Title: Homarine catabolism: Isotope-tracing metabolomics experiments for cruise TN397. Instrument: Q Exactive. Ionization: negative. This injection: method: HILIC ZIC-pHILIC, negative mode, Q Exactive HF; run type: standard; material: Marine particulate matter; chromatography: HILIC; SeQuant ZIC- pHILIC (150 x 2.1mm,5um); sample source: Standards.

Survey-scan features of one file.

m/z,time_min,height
89.023,5.12,2.2e5
162.078,5.12,2.1e5
104.024,5.12,1.8e5
161.046,5.12,1.6e5
108.019,5.13,3.5e5
61.036,5.16,1.7e5
115.039,5.19,1.4e5
133.040,5.19,1.0e5
101.117,5.21,1.7e5
100.761,5.23,3.9e5
101.060,5.23,2.7e5
135.043,5.23,2.1e5
284.268,5.23,1.8e5
197.042,5.24,3.7e5
104.031,5.24,2.1e5
150.066,5.26,5.1e5
172.062,5.26,3.3e5
189.078,5.26,3.2e5
121.040,5.26,2.7e5
249.970,5.26,2.5e5
200.094,5.26,2.1e5
135.050,5.27,5.2e5
159.067,5.27,5.1e5
214.080,5.29,1.2e5
89.013,5.30,2.4e5
84.019,5.30,1.8e5
174.078,5.30,1.7e5
90.009,5.32,4.3e5
156.056,5.32,1.3e5
186.078,5.33,3.9e5
108.056,5.33,3.7e5
175.062,5.33,2.8e5
148.051,5.35,5.4e5
124.051,5.35,5.3e5
171.067,5.35,4.9e5
138.066,5.35,4.1e5
135.067,5.35,3.2e5
127.050,5.35,2.6e5
67.029,5.36,3.8e5
116.024,5.36,3.2e5
